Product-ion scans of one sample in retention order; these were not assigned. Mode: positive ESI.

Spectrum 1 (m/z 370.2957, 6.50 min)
133.0852 231
165.0894 453
227.1253 601
268.2605 314
324.3270 999
325.3253 490
327.1991 592
328.1975 250
351.3035 231
368.4290 296

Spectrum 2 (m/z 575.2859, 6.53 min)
142.9368 46
149.0582 13
163.0731 40
193.0843 17
239.0873 29
455.3345 39
456.3373 12
471.3304 19
496.4194 38
575.2821 999

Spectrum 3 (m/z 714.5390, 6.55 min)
157.1213 162
215.1613 177
233.1749 68
273.2039 120
331.2484 78
349.2541 52
697.5109 156
698.5154 62
699.5121 54
714.5367 999

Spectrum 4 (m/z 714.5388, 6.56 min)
133.0845 38
157.1214 378
173.1153 44
175.1307 34
215.1632 183
273.2053 124
331.2480 61
697.5084 151
698.5123 45
714.5354 999

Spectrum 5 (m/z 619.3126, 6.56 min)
142.9372 26
151.0326 19
177.1107 18
195.0614 28
239.0866 42
309.1251 15
455.3286 31
499.3582 98
500.3611 38
619.3087 999

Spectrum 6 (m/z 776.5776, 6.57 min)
133.0846 53
177.1121 33
221.1367 48
309.1931 48
436.3258 28
759.5469 128
760.5388 85
761.5425 40
773.5621 31
776.5721 999

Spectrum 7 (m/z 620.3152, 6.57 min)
142.9370 104
151.0301 92
177.1047 83
222.1927 65
239.0863 143
319.2226 81
499.3578 409
500.3607 203
515.3536 89
620.3114 999

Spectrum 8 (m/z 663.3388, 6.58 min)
142.9361 37
239.0856 36
265.0996 33
283.1118 36
363.2508 31
543.3862 264
544.3895 112
559.3762 27
564.3989 29
663.3340 999

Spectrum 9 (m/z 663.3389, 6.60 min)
133.0833 27
142.9378 36
177.1124 32
365.1341 26
499.3571 34
543.3864 250
544.3867 87
563.4064 25
583.4360 28
663.3348 999

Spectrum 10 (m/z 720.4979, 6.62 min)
313.2025 26
627.4692 38
644.4868 104
645.4974 43
677.4427 224
678.4537 78
679.4471 31
716.5419 58
717.5354 29
720.4944 999

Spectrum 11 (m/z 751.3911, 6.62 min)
283.2608 92
631.4385 350
632.4413 124
633.4407 70
649.4487 100
650.4557 146
651.4540 89
671.4855 86
747.5626 70
751.3885 999

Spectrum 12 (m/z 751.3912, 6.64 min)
133.0839 209
631.4399 314
632.4455 133
649.4447 155
650.4525 193
651.4539 149
671.4903 146
747.5524 254
748.5626 140
751.3870 999

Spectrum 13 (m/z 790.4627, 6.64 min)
131.1031 71
189.1438 58
247.1860 49
675.4589 77
689.5205 55
690.5197 75
693.4752 999
694.4749 351
695.4792 110
696.5051 71

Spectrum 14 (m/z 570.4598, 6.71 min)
133.0865 97
177.1124 86
221.1403 90
327.1973 102
371.2260 282
372.2322 116
509.4005 83
553.4282 423
554.4388 190
570.4563 999

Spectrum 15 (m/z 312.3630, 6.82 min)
94.0733 32
118.0762 38
121.1026 35
146.0720 36
149.0611 107
194.1596 38
251.2337 42
271.2679 45
297.2466 40
312.3612 999

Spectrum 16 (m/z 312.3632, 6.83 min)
105.0342 13
141.1285 13
149.0588 42
171.0969 13
227.1933 14
243.0839 13
271.2687 15
293.0789 17
297.2323 14
312.3604 999

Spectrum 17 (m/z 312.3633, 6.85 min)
149.0564 56
195.1027 30
233.1839 16
235.1707 13
268.2997 15
271.2601 23
289.6886 13
292.2865 13
293.1845 13
312.3604 999

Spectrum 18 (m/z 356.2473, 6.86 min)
127.1493 476
131.0869 999
198.2282 452
210.0929 452
233.2295 500
259.2661 523
260.2644 476
317.7572 547
321.2862 476
334.7162 523

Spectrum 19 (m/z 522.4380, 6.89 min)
133.0850 139
145.1209 999
146.1234 83
217.1784 86
221.1407 80
289.2342 146
327.2018 317
505.4054 54
506.4122 54
509.4039 324

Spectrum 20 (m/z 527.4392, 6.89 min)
133.0843 303
177.1115 91
221.1353 137
265.1559 85
271.2561 88
327.1985 595
328.2041 137
509.4026 999
510.4049 389
527.4316 249

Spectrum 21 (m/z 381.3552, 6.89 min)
117.0701 420
129.0733 438
131.0854 719
133.1037 438
137.1070 456
159.1163 999
185.1306 438
194.1486 456
242.2014 473
282.2518 526

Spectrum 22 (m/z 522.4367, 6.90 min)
117.0895 147
125.0952 119
133.0847 217
145.1208 999
186.1176 137
217.1793 186
289.2376 309
327.2013 494
443.3315 126
509.3997 725

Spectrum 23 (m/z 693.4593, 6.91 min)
124.0766 151
146.0928 96
177.1111 121
283.2592 102
353.2101 83
411.2477 88
427.4962 88
529.8210 83
691.4534 83
693.4551 999

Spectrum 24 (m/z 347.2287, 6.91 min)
151.0946 391
174.0903 138
203.1100 119
203.1317 67
231.0878 203
256.2170 70
289.1408 76
305.1338 76
333.2965 564
347.2267 999

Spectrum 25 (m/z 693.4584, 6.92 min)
133.0853 201
146.0961 106
177.1101 182
210.1111 135
221.1410 92
337.1012 127
338.7002 85
378.9246 82
413.2500 87
693.4556 999

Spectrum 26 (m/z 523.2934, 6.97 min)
177.1110 59
265.1679 59
271.2592 70
303.1815 62
327.2027 126
443.3323 999
444.3350 308
509.4015 261
510.4026 77
521.2098 132

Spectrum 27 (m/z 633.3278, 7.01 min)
133.0845 55
142.9393 53
177.1121 169
199.1250 53
392.0948 48
513.3738 89
630.2388 158
631.2364 134
631.4186 48
633.3248 999

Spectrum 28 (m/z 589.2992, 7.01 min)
144.0796 89
239.0864 92
257.8201 80
265.0950 80
397.1897 86
509.3987 114
510.4168 102
562.3345 80
587.4167 86
589.2982 999

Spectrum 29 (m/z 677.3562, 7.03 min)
133.0838 72
142.9348 67
239.0882 48
331.1899 52
337.0999 92
365.1405 118
557.4014 190
558.4053 113
675.4641 97
677.3500 999

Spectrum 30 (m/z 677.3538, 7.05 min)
142.9348 38
177.1084 60
239.0857 47
337.1041 46
557.3994 240
558.4030 94
577.4192 44
598.4584 42
675.4637 85
677.3498 999

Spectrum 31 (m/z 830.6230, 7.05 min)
157.1215 103
215.1612 93
273.2032 72
274.2100 90
296.1913 67
756.4556 76
793.5286 72
813.5827 82
813.6317 93
830.6172 999

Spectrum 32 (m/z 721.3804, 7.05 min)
133.0854 106
146.0943 80
243.1477 108
265.1651 67
362.7872 75
377.2570 59
601.4220 206
602.4305 126
621.4387 74
721.3779 999

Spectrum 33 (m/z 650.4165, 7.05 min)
177.1106 195
265.1677 111
311.2579 157
337.1149 176
365.1309 999
520.3629 107
553.4249 172
570.4542 467
571.4591 241
575.4061 191

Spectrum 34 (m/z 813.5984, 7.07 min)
115.0751 115
133.0827 110
157.1212 999
158.1249 175
175.1324 140
215.1639 561
273.2051 215
291.2143 140
811.4517 118
813.5876 121

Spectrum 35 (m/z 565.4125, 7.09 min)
310.3093 127
427.2023 152
516.8486 112
556.8962 438
557.4003 243
557.9031 203
559.3895 127
563.3813 166
563.4291 127
565.4073 999

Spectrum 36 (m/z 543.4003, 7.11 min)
116.0821 142
233.1745 165
302.2062 187
534.8835 262
535.3825 131
537.3574 123
540.4016 123
540.4340 180
541.3969 138
543.3951 999

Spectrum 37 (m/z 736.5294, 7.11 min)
173.1498 44
233.1355 29
325.2746 52
327.2832 28
334.2800 27
405.2274 40
505.3335 31
732.5746 65
733.5665 35
736.5264 999

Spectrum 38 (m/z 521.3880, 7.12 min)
119.0830 112
124.0816 158
232.0530 103
457.1781 89
512.8703 525
513.3718 296
513.8738 115
515.3460 233
515.8546 169
521.3823 999

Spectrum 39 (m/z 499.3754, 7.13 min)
133.0854 85
285.2795 63
392.7408 116
490.8560 545
491.3560 281
491.8604 110
493.3319 96
493.8327 108
497.3597 87
499.3698 999

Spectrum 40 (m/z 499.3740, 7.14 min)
133.0840 212
177.0908 142
201.1080 145
490.8588 999
491.3584 384
491.8548 183
493.3353 306
494.3350 157
497.3540 186
499.3702 716

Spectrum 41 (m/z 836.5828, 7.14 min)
157.1209 35
175.1332 35
264.8427 30
793.5276 145
794.5353 121
795.5370 30
796.5530 31
832.6214 118
833.6472 35
836.5781 999

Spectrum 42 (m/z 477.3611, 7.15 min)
231.1241 125
362.2204 148
439.1596 136
460.3319 151
468.8454 999
469.3453 447
469.8471 291
471.3201 450
471.8193 390
477.3570 681

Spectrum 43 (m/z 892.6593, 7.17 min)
102.1035 41
117.0916 46
125.0952 46
136.1403 39
265.1598 51
311.3109 39
529.3405 46
876.6222 64
885.0728 47
892.6554 999

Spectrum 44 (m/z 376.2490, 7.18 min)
115.1095 60
149.0207 62
154.0717 62
174.0921 101
191.0574 72
203.1069 103
249.0989 108
295.2614 127
374.2637 77
376.2450 999

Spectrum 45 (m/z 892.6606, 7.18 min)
124.0766 95
299.2239 98
311.2917 208
551.3238 91
581.8596 102
713.9799 91
836.5281 91
875.6349 102
877.6946 98
892.6539 999

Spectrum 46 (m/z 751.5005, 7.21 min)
178.9690 55
181.0630 65
199.1249 57
233.0655 57
259.1210 60
265.1306 60
342.3835 84
411.2717 57
496.1846 57
751.4962 999

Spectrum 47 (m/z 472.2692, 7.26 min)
91.0608 538
126.0689 461
129.0712 403
195.1218 692
195.7727 576
217.9576 500
368.1867 538
391.3344 480
409.1894 999
411.3250 423

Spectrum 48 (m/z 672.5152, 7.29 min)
133.0849 158
177.1106 140
221.1382 117
232.1282 44
265.1650 66
285.2760 91
655.4966 318
656.5029 94
657.5043 47
672.5247 999

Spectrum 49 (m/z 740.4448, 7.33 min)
177.1116 142
199.1257 108
204.0790 232
232.0748 999
233.0779 259
250.0848 889
251.0879 235
362.2102 222
379.2357 224
384.1908 229

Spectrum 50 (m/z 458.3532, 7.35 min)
133.0152 42
133.0977 37
157.1195 63
177.1148 41
215.1595 57
331.2407 57
340.2166 41
371.2467 59
455.2968 41
458.3523 999

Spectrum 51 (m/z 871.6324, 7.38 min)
99.0787 147
157.1209 999
158.1263 190
215.1629 694
233.1725 165
273.2051 410
291.2159 205
331.2461 165
407.2885 162
871.6318 237

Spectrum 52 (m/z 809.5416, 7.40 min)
340.7155 72
354.8261 53
397.2031 53
419.2124 72
419.3101 57
441.2297 59
688.3321 53
760.3431 61
798.7085 66
809.5363 999

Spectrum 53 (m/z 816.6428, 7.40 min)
133.0809 97
173.1516 110
177.1128 87
221.1320 74
233.0695 110
276.1526 74
329.8671 79
400.4138 79
708.2539 74
816.6378 999

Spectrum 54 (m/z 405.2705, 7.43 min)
115.1118 101
171.1347 240
173.1511 171
203.1104 168
232.1280 128
249.0958 114
307.1451 94
347.1699 170
394.8080 106
405.2669 999

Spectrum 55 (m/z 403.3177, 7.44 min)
171.1351 999
173.1515 738
174.0895 661
214.1524 922
231.1970 461
289.1361 553
347.1776 538
397.2862 553
400.4051 553
401.4142 522

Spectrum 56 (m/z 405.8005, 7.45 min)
115.1094 405
203.1101 405
214.1557 999
251.0464 534
307.1371 395
330.2319 485
347.1730 504
394.8049 653
395.3047 405
397.2833 899

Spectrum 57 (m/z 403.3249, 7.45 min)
115.1124 999
173.1517 464
203.1080 488
231.1958 416
232.1308 559
289.1319 535
347.1710 678
385.2903 404
397.2895 654
400.4088 523

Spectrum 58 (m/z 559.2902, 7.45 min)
142.9364 98
157.1226 90
175.1293 90
189.0848 94
199.1222 105
227.1635 94
283.1801 130
309.1896 90
353.2063 98
559.2897 999

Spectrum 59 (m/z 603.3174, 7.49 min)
117.0891 71
133.0871 110
155.0964 80
166.0904 71
168.1049 80
221.0774 86
239.0860 92
483.3654 97
524.4523 71
603.3137 999

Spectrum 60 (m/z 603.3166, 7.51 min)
133.0851 75
199.1222 46
287.1496 70
287.1866 48
483.3582 79
499.3647 54
523.4172 50
524.4432 93
525.4413 62
603.3143 999

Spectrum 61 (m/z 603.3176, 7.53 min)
119.0527 60
142.9375 94
151.0298 73
177.1114 94
221.1346 79
327.2008 114
483.3597 88
523.4210 390
524.4293 210
603.3116 999

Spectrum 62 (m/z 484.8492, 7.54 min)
157.1212 571
206.1405 377
235.1572 203
293.1956 262
473.8570 350
474.3537 311
474.8551 240
476.3333 808
476.8333 345
484.8445 999

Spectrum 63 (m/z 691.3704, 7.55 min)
102.0654 40
133.0849 64
195.0586 43
239.0858 92
265.0958 49
571.4168 334
572.4167 106
591.4417 35
689.5163 35
691.3659 999

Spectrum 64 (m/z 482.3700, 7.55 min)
115.0754 165
157.1212 415
215.1613 169
235.1599 208
264.1771 205
473.8531 999
474.3554 460
476.3343 409
476.8342 183
482.3656 254

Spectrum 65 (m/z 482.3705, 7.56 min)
157.1224 398
215.1642 270
233.1738 242
235.1591 231
473.8535 999
474.3559 431
474.8585 190
476.3328 486
476.8315 181
482.3676 253

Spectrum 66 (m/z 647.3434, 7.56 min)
133.0856 425
161.1151 110
177.1126 240
188.0992 122
199.1226 201
221.1367 184
254.1390 124
527.3896 217
567.4434 217
647.3387 999

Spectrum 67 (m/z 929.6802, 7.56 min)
115.0736 114
157.1208 999
158.1226 232
175.1317 182
215.1630 651
216.1642 182
233.1765 154
273.2050 238
274.2099 112
331.2407 208

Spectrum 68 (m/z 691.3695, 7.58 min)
133.0830 66
177.1084 83
221.1372 93
571.4163 222
572.4180 110
611.4672 104
680.9760 106
681.4785 61
689.4893 233
691.3655 999

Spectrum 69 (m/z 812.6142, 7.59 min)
101.0589 143
173.1162 249
382.7266 128
397.2428 121
419.2205 128
716.5520 805
717.5525 370
721.5011 311
795.5781 366
812.6111 999

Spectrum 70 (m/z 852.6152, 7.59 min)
175.1121 12
602.4202 12
760.5713 25
848.6547 84
849.6590 43
850.6566 14
852.6090 999

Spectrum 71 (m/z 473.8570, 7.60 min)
157.1219 562
158.1280 161
175.1319 152
206.1410 167
233.1765 191
261.7063 234
273.2020 210
331.2442 155
471.3636 999
473.8525 446

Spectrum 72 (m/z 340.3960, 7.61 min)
105.0329 42
115.9622 26
127.1493 29
143.1053 25
163.0736 111
177.1597 28
218.1307 24
318.1757 25
338.1010 51
340.3925 999

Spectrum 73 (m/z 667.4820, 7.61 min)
133.0844 136
177.1109 103
309.2793 64
431.2079 50
584.4717 107
589.4255 164
590.4391 62
659.4724 67
665.4545 69
667.4798 999

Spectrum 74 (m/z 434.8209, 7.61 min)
115.1108 233
173.1525 612
214.1526 209
231.1940 275
243.1749 363
339.2860 268
419.2437 342
423.8283 235
426.3069 999
426.8081 470

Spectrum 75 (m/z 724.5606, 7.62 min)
133.0850 438
177.1115 175
221.1370 183
265.1635 151
309.1858 137
385.3690 147
628.4928 139
707.5286 189
719.7336 141
724.5562 999

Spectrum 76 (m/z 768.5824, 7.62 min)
173.1565 106
231.1950 92
441.2241 227
442.2324 184
555.3119 155
672.5250 321
673.5269 123
751.5542 112
761.0287 112
768.5822 999

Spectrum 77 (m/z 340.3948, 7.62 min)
105.0312 31
115.9643 34
127.1135 31
163.0739 77
168.0549 35
209.0970 35
240.2317 31
314.1985 34
338.1058 86
340.3918 999

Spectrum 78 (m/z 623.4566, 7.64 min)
133.0864 44
155.1006 44
165.0836 44
177.1126 73
459.2446 44
540.5098 48
614.9414 64
615.4388 200
621.4129 138
623.4521 999

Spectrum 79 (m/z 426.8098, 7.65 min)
115.1102 312
117.0891 334
173.1528 999
185.1321 160
214.1532 536
231.1946 331
233.1728 303
243.1749 174
289.2343 177
426.8051 183

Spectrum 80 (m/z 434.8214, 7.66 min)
115.1111 481
173.1512 600
185.1315 289
214.1543 365
243.1742 332
272.1962 283
283.2628 262
423.8268 387
426.3055 999
426.8085 375

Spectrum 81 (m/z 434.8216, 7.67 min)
115.1098 988
173.1520 792
214.1537 634
231.1897 351
243.1731 343
339.2813 422
419.2415 324
426.3042 999
426.8056 449
427.3072 392

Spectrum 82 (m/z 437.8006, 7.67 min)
173.1508 219
174.1552 115
339.2872 243
419.2422 98
426.3057 132
426.8080 139
427.3084 149
434.7858 226
435.2973 175
437.7974 999

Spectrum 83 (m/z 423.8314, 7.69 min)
115.1110 397
117.0908 221
173.1529 999
185.1329 397
231.1947 419
233.1726 228
243.1740 353
289.2382 227
405.3565 389
423.8292 234

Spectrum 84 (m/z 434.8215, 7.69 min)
115.1107 615
173.1517 539
214.1543 550
231.1922 330
243.1736 348
272.1949 292
424.3302 346
426.3062 999
426.8070 629
434.8172 462

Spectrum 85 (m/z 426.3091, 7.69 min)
115.1102 453
117.0906 226
173.1523 999
185.1330 213
214.1541 447
231.1936 283
233.1749 230
243.1734 190
289.2340 201
426.3035 173

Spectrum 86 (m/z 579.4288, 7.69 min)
124.0768 88
133.0851 120
309.6933 91
441.2252 117
458.8101 81
570.9047 230
571.4180 117
573.3918 123
574.1498 88
579.4238 999

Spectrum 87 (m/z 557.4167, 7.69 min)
102.0684 71
133.0860 68
373.1032 89
548.9026 467
549.4017 275
549.8991 103
550.3912 84
551.3746 71
554.4594 191
557.4128 999

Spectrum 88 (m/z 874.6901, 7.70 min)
166.9948 57
210.1160 69
295.2000 69
457.2017 67
866.9314 62
870.5945 81
871.5923 78
871.9130 83
872.8956 131
874.6808 999

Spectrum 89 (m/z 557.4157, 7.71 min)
133.0859 102
177.1115 55
371.1005 65
548.8985 282
549.3997 207
549.9029 98
551.3740 71
554.4099 115
555.4659 55
557.4109 999

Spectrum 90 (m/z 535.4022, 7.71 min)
102.0654 56
133.0847 165
177.1115 91
221.1389 65
526.8863 500
527.3853 259
527.8910 246
528.3880 84
529.3629 206
535.3994 999

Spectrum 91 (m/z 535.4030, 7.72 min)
102.0662 28
133.0840 35
415.2631 37
526.8848 410
527.3851 301
527.8878 62
529.3640 185
529.8629 61
530.3682 29
535.3997 999

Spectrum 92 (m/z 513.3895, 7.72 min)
133.0838 135
502.8698 185
504.8733 653
505.3698 437
507.8566 140
510.3908 125
510.4290 165
511.3878 140
511.8837 149
513.3851 999

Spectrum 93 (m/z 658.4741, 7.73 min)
133.0846 203
155.0956 99
339.2868 102
340.2926 64
492.9993 60
649.9559 66
649.9921 80
656.4918 195
656.5328 66
658.4741 999

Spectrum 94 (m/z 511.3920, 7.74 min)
133.0857 114
157.1212 202
496.3558 109
502.8733 659
503.3754 348
504.8724 999
505.3726 575
505.8720 251
509.3787 525
511.3875 482

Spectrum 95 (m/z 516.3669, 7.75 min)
392.7429 135
504.8720 747
505.3720 690
505.8695 284
507.3495 534
507.8525 399
513.3849 999
513.8839 753
514.3781 489
516.3610 849

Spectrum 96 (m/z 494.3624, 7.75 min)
157.1211 439
373.2092 211
482.8589 999
483.3595 658
483.8629 267
485.3373 792
485.8392 381
491.3734 572
491.8728 520
492.3694 472

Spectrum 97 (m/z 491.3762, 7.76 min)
117.0900 124
133.0855 149
157.1201 95
233.1704 146
482.8588 999
483.3618 424
483.8612 173
485.3366 397
485.8408 256
491.3720 627

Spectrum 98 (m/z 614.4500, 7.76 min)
102.0665 43
124.0794 44
133.0856 118
177.1081 54
599.4372 41
605.9324 130
606.4333 104
609.9174 51
612.4970 99
614.4472 999

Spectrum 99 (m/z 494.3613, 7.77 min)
157.1209 453
175.1316 463
291.2152 246
482.8582 972
483.3599 889
485.3367 526
485.8380 632
491.3735 724
491.8775 999
492.3695 486

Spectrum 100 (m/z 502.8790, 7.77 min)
115.0757 327
117.0912 269
157.1205 999
175.1331 280
206.1403 423
215.1622 528
233.1749 320
291.2144 440
389.2884 396
502.8762 733

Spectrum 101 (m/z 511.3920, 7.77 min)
157.1213 291
215.1633 205
233.1777 240
235.1572 142
502.8748 999
503.3751 722
504.8691 227
505.3564 422
505.8589 226
511.3883 929

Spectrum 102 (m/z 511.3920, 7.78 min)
157.1209 322
215.1619 136
233.1743 138
319.7398 143
502.8760 999
503.3773 569
503.8798 187
505.3536 411
505.8546 301
511.3876 634

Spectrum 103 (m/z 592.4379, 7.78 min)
133.0844 115
177.1092 61
221.1412 40
515.3947 36
583.9175 128
584.4221 148
584.9216 59
586.8948 39
587.4005 32
592.4332 999

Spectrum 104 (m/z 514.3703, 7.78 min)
157.1215 632
206.1374 457
502.8738 788
503.3750 999
503.8757 410
505.3548 783
505.8557 494
511.3879 512
511.8887 532
514.3705 897

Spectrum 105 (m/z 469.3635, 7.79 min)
133.0841 97
177.1104 72
340.2077 119
351.1993 118
460.8457 999
461.3450 541
461.8490 158
463.3241 535
463.8285 235
469.3610 380

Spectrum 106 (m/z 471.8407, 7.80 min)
351.1987 243
460.8478 854
461.3462 443
461.8484 397
463.3244 999
463.8264 640
464.3253 168
469.3576 173
469.8636 241
471.8373 897

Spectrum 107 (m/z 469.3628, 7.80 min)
133.0844 231
340.2114 370
460.8451 999
461.3467 729
463.3249 832
463.8238 359
466.3156 565
466.8210 242
467.3217 366
469.3626 739

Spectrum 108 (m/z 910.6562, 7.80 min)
115.1073 12
173.1517 15
231.1962 17
232.1975 15
289.2353 17
396.4214 13
906.6972 88
907.7015 70
908.7126 19
910.6518 999

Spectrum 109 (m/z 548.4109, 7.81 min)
124.0801 26
131.1062 29
133.0848 62
221.1392 36
471.3655 31
539.8928 399
540.3945 211
540.8963 57
542.3722 122
548.4075 999

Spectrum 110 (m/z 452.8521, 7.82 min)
115.1090 402
117.0905 487
173.1522 999
175.1310 471
231.1942 864
289.2362 305
347.2772 355
405.3193 380
441.8157 303
452.8496 605

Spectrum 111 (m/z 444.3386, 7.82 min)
115.1102 522
117.0898 999
173.1523 643
175.1322 718
231.1951 167
233.1711 995
291.2128 456
349.2572 271
361.3299 456
362.3335 398

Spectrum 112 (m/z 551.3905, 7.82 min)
133.0842 196
471.3680 91
539.8952 452
540.3956 482
540.8950 186
542.3716 246
548.4077 688
548.9091 999
549.4103 420
551.3865 659

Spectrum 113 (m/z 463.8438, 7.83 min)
115.1109 312
173.1528 510
214.1539 352
243.1749 261
272.1947 224
383.3122 711
452.8495 306
455.3262 999
455.8283 497
463.8405 650

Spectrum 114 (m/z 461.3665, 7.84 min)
115.1118 321
173.1526 399
214.1539 295
243.1758 281
361.3300 260
383.3113 999
452.8492 614
453.3501 363
455.3264 974
455.8270 539

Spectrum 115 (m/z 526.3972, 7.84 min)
133.0848 81
517.8801 427
518.3800 297
518.8828 139
520.3572 196
520.8608 99
523.3593 184
524.3629 79
524.4458 90
526.3947 999

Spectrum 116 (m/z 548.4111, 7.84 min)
131.1056 223
133.0850 151
277.7175 115
305.2379 110
471.3595 136
539.8895 341
540.3926 156
540.8940 131
542.3628 233
548.4071 999

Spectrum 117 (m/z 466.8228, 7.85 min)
173.1529 216
185.1325 153
214.1523 212
243.1753 225
455.3271 411
455.8284 325
456.3318 173
463.8418 228
464.3421 221
466.8210 999

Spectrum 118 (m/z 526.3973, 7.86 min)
133.0910 161
177.1096 152
507.4251 140
517.8828 533
518.3832 741
518.8864 140
520.3585 237
520.8635 216
524.3727 199
526.3935 999

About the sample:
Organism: Homo sapiens
MS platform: maXis
Material: skin swab
Study: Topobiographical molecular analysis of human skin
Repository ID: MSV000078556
